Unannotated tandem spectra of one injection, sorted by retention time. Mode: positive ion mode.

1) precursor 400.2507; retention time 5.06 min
59.062=4.5  88.113=96.6  175.015=2.6
300.165=2.0  311.294=7.7  318.122=3.0
339.968=3.1  340.359=12.5  341.094=3.6
383.348=11.3  400.251=100.0

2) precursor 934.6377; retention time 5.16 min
415.176=3.3  471.233=3.4  527.299=7.0
563.227=1.7  581.236=4.5  583.357=1.6
619.289=2.2  637.299=6.7  639.428=1.6
675.355=4.2  693.360=11.0  731.412=6.2
749.425=16.7  787.479=1.6  805.492=6.1
843.535=1.2  861.554=2.2  934.636=100.0

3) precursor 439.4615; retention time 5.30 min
59.063=7.3  88.113=98.9  155.033=4.4
169.087=7.1  285.171=4.0  286.166=7.3
318.983=4.2  352.354=37.8  379.115=4.3
379.133=12.1  379.296=5.8  397.290=4.7
398.301=22.2  421.278=4.9  421.349=8.5
421.375=6.1  422.348=12.2  439.459=100.0

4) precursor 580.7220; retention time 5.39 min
88.113=43.4  89.117=5.1  301.142=57.6
302.143=61.8  511.208=1.9  518.782=3.9
536.350=2.0  545.422=5.7  545.489=2.0
563.461=3.0  563.499=2.5  563.574=1.5
580.717=100.0

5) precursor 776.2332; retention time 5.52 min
221.090=1.8  223.063=3.9  267.000=3.9
281.050=11.6  297.080=5.3  315.103=1.1
341.018=11.4  355.069=29.1  371.101=34.8
389.117=3.8  415.033=1.4  429.087=16.4
445.120=18.2  503.108=11.9  519.134=4.3
741.197=15.2  741.228=3.3  776.235=100.0

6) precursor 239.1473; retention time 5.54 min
59.051=14.5  77.040=4.2  84.081=12.5
85.088=8.9  105.034=48.6  117.092=10.4
127.050=2.7  133.103=25.0  154.082=3.0
155.047=9.0  163.076=100.0  169.092=6.3
169.104=9.4  197.088=6.8  198.058=6.8
221.188=14.3  222.165=7.2

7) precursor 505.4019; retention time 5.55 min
59.063=100.0  115.090=8.5  123.042=3.3
149.021=18.2  174.129=6.6  209.087=8.6
392.286=20.7  487.425=3.3

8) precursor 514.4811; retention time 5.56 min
59.064=3.4  88.079=4.2  88.113=76.0
113.066=4.7  301.128=2.6  328.209=2.7
365.274=5.6  413.259=6.5  413.280=11.5
433.403=6.1  497.387=6.6  497.415=8.2
514.483=100.0

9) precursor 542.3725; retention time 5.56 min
196.972=4.2  222.990=4.7  225.008=35.0
235.024=10.7  243.019=4.9  253.036=11.2
264.189=2.9  465.295=3.8  477.276=4.9
477.305=8.1  495.300=3.0  507.337=82.2
507.371=3.7  525.306=3.1  525.323=2.7
525.357=17.0  525.438=3.4  542.370=100.0

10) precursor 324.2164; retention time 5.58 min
59.055=2.7  86.095=2.2  115.084=9.4
149.022=44.3  149.032=7.0  205.088=14.3
279.102=5.9  279.153=43.1  307.255=14.4
324.215=100.0

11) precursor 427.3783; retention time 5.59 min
57.073=4.1  71.088=2.6  105.028=4.3
111.117=3.0  121.103=6.5  139.112=15.2
167.108=2.4  185.116=96.9  203.123=6.0
297.227=2.4  297.253=8.9  301.148=2.2
315.250=24.0  315.285=3.7  324.318=7.6
383.166=3.6  410.388=5.1  427.382=100.0

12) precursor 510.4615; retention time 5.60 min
59.064=21.2  119.025=2.1  120.034=0.7
149.135=0.8  184.073=6.4  452.396=5.4
452.415=2.0  469.135=2.8  469.328=26.6
493.396=2.4  493.417=7.8  510.460=100.0

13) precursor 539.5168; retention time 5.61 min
59.062=20.2  60.063=1.4  88.114=39.1
105.025=1.2  105.034=1.2  149.094=1.4
182.112=2.4  261.111=19.7  452.401=8.3
452.422=10.8  481.265=3.8  495.295=6.5
522.183=5.3  522.406=6.7  522.424=6.7
522.522=5.3  537.819=2.7  539.510=100.0

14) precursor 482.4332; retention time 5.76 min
59.063=17.3  72.045=1.5  88.116=2.5
89.119=1.7  149.101=4.5  165.084=1.7
193.082=3.1  195.094=2.5  212.127=2.6
225.066=2.7  283.177=6.7  383.327=2.6
441.293=21.5  441.350=3.7  464.407=4.1
465.372=1.9  465.381=5.7  482.432=100.0

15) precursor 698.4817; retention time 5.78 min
88.113=6.4  119.087=3.9  129.053=1.0
135.078=1.3  267.270=7.1  395.310=2.0
413.328=17.1  529.380=4.0  529.397=1.8
547.402=23.2  561.366=1.2  569.301=1.2
591.372=0.9  681.417=2.5  681.477=30.0
698.477=100.0

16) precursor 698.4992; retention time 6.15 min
88.112=4.8  119.086=16.0  413.324=2.9
547.397=5.6  561.382=3.1  681.351=3.1
681.466=100.0

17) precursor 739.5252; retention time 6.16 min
556.504=52.5  680.496=100.0  737.211=2.5

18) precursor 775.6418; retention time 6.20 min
184.073=19.5  717.590=100.0  775.644=17.3

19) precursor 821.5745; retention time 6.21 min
556.496=4.3  556.519=4.7  680.496=25.2
739.571=98.7  821.575=100.0

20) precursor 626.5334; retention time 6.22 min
183.138=8.1  185.116=5.2  197.156=3.8
277.216=13.0  277.240=4.5  279.161=3.6
291.227=2.8  295.227=29.5  309.242=59.9
327.249=37.2  503.113=4.9  519.144=4.9
591.500=9.9  609.506=100.0  626.532=62.5

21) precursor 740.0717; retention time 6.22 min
146.983=2.2  516.508=2.6  534.530=2.6
556.505=66.6  557.511=10.3  680.495=100.0
681.499=15.4  740.073=15.6

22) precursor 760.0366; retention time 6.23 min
184.073=1.2  294.280=1.8  579.538=50.3
579.568=6.7  581.372=3.8  715.459=3.5
716.516=3.5  757.627=2.2  760.037=100.0

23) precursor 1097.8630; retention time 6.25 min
556.502=3.0  680.498=11.8  739.574=100.0
1097.863=75.5

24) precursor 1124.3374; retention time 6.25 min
680.499=1.6  680.542=1.4  681.494=2.5
681.506=1.7  682.471=1.4  718.580=1.4
718.611=0.7  719.601=1.0  739.559=8.4
739.591=11.7  740.571=16.0  740.597=2.9
741.577=4.1  741.593=0.7  742.607=1.8
766.534=1.1  1120.721=2.6  1124.330=100.0

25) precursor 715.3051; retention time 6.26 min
325.172=28.8  437.206=100.0

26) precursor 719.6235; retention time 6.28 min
124.999=2.2  184.073=100.0  185.076=38.6
186.078=16.2  701.586=7.3  717.305=3.3

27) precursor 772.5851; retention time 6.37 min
413.279=1.5  579.521=3.0  579.540=3.2
580.536=12.1  581.541=48.7  582.542=25.5
583.547=73.3  755.559=12.0  755.607=2.5
772.594=100.0

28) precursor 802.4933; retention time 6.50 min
223.970=1.2  445.202=13.7  463.210=1.2
532.233=21.0  579.536=1.0  715.457=48.4
802.492=100.0

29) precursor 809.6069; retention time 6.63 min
198.970=2.5  451.208=3.2  451.224=3.8
452.222=4.3  579.531=100.0  721.432=2.0
721.474=4.8  722.480=95.8  792.530=5.0
792.585=19.4  809.597=41.6

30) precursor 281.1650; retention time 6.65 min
121.029=4.1  122.030=3.8  123.035=3.5
149.023=55.5  150.026=74.2  151.029=100.0
205.083=4.4  206.088=13.8  207.092=20.3
281.164=28.4

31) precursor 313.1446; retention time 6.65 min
91.055=78.4  121.027=4.9  137.134=3.0
149.023=100.0  175.156=2.5  205.090=26.5
239.079=3.0  313.146=54.9

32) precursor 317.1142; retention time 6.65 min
59.065=1.9  81.079=3.0  88.114=6.2
98.976=2.5  128.954=1.4  256.963=17.3
258.238=2.7  276.104=4.1  282.251=21.6
299.252=5.7  317.118=100.0

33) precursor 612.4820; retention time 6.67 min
139.039=5.5  183.137=18.8  195.098=6.6
195.110=2.9  223.101=6.5  279.161=7.1
297.161=3.3  465.377=2.5  465.400=8.7
500.232=5.0  533.459=3.9  539.422=4.9
549.448=41.4  556.314=9.1  567.457=14.0
577.439=4.4  595.459=12.1  612.479=100.0

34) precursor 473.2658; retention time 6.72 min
59.063=11.6  88.111=1.4  171.006=1.0
195.112=1.5  301.143=7.4  368.919=1.7
378.919=1.3  411.013=1.4  412.881=1.0
413.021=1.7  413.266=26.3  414.241=1.0
414.273=2.9  415.269=1.2  415.289=0.9
455.315=0.8  456.333=1.6  473.261=100.0

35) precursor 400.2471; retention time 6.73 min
59.062=3.5  83.087=2.3  88.113=91.2
199.069=3.5  200.064=3.5  271.149=3.1
300.168=15.1  311.292=4.9  340.353=10.3
341.094=3.5  382.203=3.7  382.326=4.9
383.248=4.9  383.284=2.4  383.332=2.1
400.251=100.0

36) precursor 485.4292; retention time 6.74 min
59.063=28.6  59.073=5.5  80.952=1.7
88.112=0.6  198.073=0.9  207.066=4.6
227.162=1.9  293.257=2.2  301.120=1.1
301.134=3.3  325.152=1.1  483.731=4.2
485.432=100.0

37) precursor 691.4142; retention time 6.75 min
301.140=31.4  413.265=100.0  691.418=32.1

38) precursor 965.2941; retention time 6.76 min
59.065=4.3  844.393=2.7  874.129=3.6
903.364=2.8  903.416=2.8  903.479=2.8
905.401=1.6  905.432=6.0  905.463=5.5
956.107=8.5  965.299=100.0

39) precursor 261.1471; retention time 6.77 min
98.976=100.0  141.007=63.2  159.032=44.8
159.998=22.4  184.099=8.0  220.057=17.5

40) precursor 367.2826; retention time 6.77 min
88.074=2.3  88.114=100.0  89.117=36.9
322.311=5.7

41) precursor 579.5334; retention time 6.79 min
253.250=1.3  301.140=46.9  579.534=100.0

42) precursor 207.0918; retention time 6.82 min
59.052=14.9  59.061=8.5  80.945=5.0
121.977=6.1  123.079=12.3  124.994=12.4
148.114=30.4  150.017=25.5  151.027=20.4
151.036=23.9  164.953=16.0  165.964=100.0
172.105=3.6  188.975=3.8  189.070=3.8
189.131=7.6  190.031=15.3  191.162=3.8

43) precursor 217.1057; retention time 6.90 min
55.059=3.7  59.064=1.7  74.932=2.1
98.977=21.1  100.012=1.5  105.027=0.8
115.961=0.8  129.065=0.8  129.076=1.7
132.989=4.0  155.066=2.0  156.980=1.9
157.022=3.7  158.011=23.5  175.988=7.9
217.104=100.0

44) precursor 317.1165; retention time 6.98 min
88.108=1.0  88.118=1.4  98.973=1.7
102.091=3.4  128.952=1.6  132.071=1.7
134.112=0.8  175.147=1.0  256.963=17.1
257.138=0.6  275.158=1.2  298.889=3.1
299.152=2.5  299.203=2.5  300.161=5.2
300.266=2.5  317.116=100.0

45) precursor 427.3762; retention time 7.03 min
59.064=15.6  62.987=9.2  88.111=18.2
105.027=18.8  121.102=6.4  139.111=13.7
185.115=91.4  297.238=33.4  315.253=10.3
341.139=16.1  367.329=5.6  383.179=39.8
410.414=17.6  427.382=100.0

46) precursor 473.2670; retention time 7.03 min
59.064=17.3  83.058=1.9  301.148=15.4
413.264=18.4  413.280=9.0  473.263=100.0

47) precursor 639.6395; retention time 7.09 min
88.113=39.9  264.268=7.4  282.282=1.2
516.521=2.4  534.522=25.1  552.535=10.2
639.639=100.0

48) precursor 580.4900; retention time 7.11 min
139.034=4.6  139.043=3.5  181.050=26.7
209.115=6.6  237.115=10.7  264.274=8.9
293.174=6.2  301.143=98.5  302.142=100.0
451.343=41.8  507.404=11.6  517.460=27.1
534.533=4.2  544.514=8.5  562.521=12.2
563.429=4.3  563.472=27.6  580.481=25.1

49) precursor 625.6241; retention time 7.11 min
74.098=18.7  88.112=1.2  252.268=3.8
264.267=14.1  282.284=3.3  504.561=1.2
516.500=4.7  516.517=4.8  534.523=55.6
552.524=8.8  552.548=10.1  625.624=100.0

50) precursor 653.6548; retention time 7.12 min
101.106=4.3  102.129=52.6  252.266=3.3
264.270=33.1  265.271=5.0  266.275=2.1
282.272=3.2  334.256=4.0  504.532=3.7
516.513=10.9  534.522=100.0  535.524=6.7
536.520=13.5  552.534=37.6  554.539=5.7
653.650=98.3

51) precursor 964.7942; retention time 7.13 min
413.265=18.4  574.515=100.0  964.791=62.5

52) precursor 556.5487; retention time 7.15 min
88.113=3.5  252.271=4.7  264.266=12.9
265.163=4.8  265.277=25.8  266.277=25.3
267.273=10.3  268.276=5.5  282.279=8.1
284.289=5.0  371.228=18.6  520.522=8.5
534.535=5.2  538.539=100.0  538.575=5.2
539.395=3.5  539.418=22.4  556.551=13.1

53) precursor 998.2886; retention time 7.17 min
223.068=0.8  266.999=1.3  281.050=3.9
297.080=0.9  341.020=4.7  355.070=12.0
371.101=14.8  415.044=0.9  429.088=10.7
445.117=9.6  503.110=6.5  519.137=2.1
577.125=0.5  651.143=0.6  725.182=0.5
963.247=10.1  998.285=100.0

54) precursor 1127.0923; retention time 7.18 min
574.516=100.0  575.519=95.8

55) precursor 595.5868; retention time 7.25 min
59.063=12.6  165.122=0.6  205.167=0.7
265.234=1.6  313.275=1.3  317.115=15.3
317.178=1.7  349.242=1.8  577.502=3.8
577.525=1.7  577.547=1.2  578.450=1.2
578.528=1.2  595.585=100.0

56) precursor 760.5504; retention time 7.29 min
179.982=0.7  492.337=4.4  492.353=2.3
579.535=19.3  603.902=2.9  625.420=1.3
628.270=3.4  671.308=2.8  715.456=0.9
715.472=0.9  716.456=1.6  717.464=1.9
739.018=2.6  739.058=1.6  758.145=0.9
758.495=4.3  758.520=1.2  760.548=100.0

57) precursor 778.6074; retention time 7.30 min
59.063=1.3  579.532=52.6  720.553=29.8
743.627=1.3  762.607=2.0  778.604=100.0

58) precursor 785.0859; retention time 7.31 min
146.982=13.3  579.532=30.8  580.537=4.3
601.514=64.7  602.520=8.2  725.507=100.0
726.512=22.1  782.073=4.0  785.088=45.4

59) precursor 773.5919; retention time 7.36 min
184.074=12.2  492.338=2.1  579.531=2.9
601.523=6.8  725.507=11.6  762.599=100.0
773.587=22.3

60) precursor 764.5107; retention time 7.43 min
102.128=3.4  184.073=81.2  185.077=25.0
186.077=9.5  579.532=100.0  762.158=3.6
764.507=21.6

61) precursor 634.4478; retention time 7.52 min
89.059=0.7  291.216=0.7  291.238=4.0
469.349=3.4  617.397=4.9  617.434=28.3
634.452=100.0

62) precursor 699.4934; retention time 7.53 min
429.235=0.9  579.532=16.0  601.514=20.0
682.480=0.8  699.487=100.0

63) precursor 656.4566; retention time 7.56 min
281.016=18.5  297.010=6.4  309.047=62.7
325.040=6.1  337.078=14.0  397.300=3.2
549.293=12.7  561.313=4.9  579.343=12.3
591.373=100.0  603.397=5.1  609.380=7.0
621.423=32.8  621.569=3.4  638.436=3.7
639.427=25.8  639.492=5.3  656.454=78.3

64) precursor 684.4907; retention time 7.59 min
425.321=2.6  439.341=2.1  442.206=2.3
497.283=2.8  498.280=7.5  499.275=6.1
537.483=5.9  554.341=8.7  555.336=9.9
610.400=10.5  611.396=12.5  611.421=6.6
666.464=11.7  667.460=100.0  684.497=17.9

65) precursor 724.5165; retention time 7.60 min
495.264=3.7  496.266=7.6  551.325=4.2
552.329=11.1  607.390=4.4  608.392=22.3
663.453=9.1  664.456=100.0  724.514=26.5

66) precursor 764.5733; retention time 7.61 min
101.106=0.6  102.128=16.3  184.072=3.7
185.076=1.1  495.263=1.2  551.330=2.2
579.533=19.6  607.389=3.3  663.452=11.8
764.573=100.0

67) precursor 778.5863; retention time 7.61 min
102.129=8.0  115.085=11.4  116.145=100.0
184.073=24.8  185.080=14.4  209.009=8.6
221.044=15.8  304.260=16.2  473.325=29.9
579.525=12.8  608.386=9.8  664.459=20.5
665.465=35.9  725.616=17.9  743.582=28.9
743.617=37.7  743.646=48.0  761.634=23.8

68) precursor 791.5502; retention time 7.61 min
87.057=6.7  128.124=0.7  129.102=31.6
664.445=0.6  685.435=14.6  791.544=100.0

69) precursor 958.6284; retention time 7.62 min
551.326=4.3  607.389=11.9  663.449=100.0
680.478=22.3

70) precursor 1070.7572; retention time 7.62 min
551.334=2.2  607.392=10.2  663.452=100.0
680.484=24.2  1070.755=25.4

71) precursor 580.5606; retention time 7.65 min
252.267=2.6  264.269=37.4  282.279=5.3
292.302=16.4  301.142=30.9  302.145=33.0
310.308=2.2  517.461=11.5  544.551=8.4
560.760=2.3  562.554=100.0  563.465=2.7
563.584=2.4

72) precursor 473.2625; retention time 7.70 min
59.062=13.9  195.059=5.2  301.140=8.9
413.264=24.1  413.283=11.4  473.269=100.0

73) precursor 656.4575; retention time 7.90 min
266.173=13.4  281.013=21.1  309.046=89.3
325.037=11.6  327.055=7.8  337.084=16.5
549.305=8.7  579.324=14.6  579.353=14.1
591.369=100.0  591.398=25.4  609.352=9.6
621.414=36.0  621.437=13.1  638.446=7.4
639.425=26.9  639.448=22.0  656.448=28.8

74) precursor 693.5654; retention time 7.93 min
301.140=2.7  302.144=2.4  303.144=1.6
413.266=4.3  414.271=10.2  415.272=8.9
579.521=0.6  693.561=100.0

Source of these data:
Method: positive mode
Material: lipid standards
Run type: standard
Study: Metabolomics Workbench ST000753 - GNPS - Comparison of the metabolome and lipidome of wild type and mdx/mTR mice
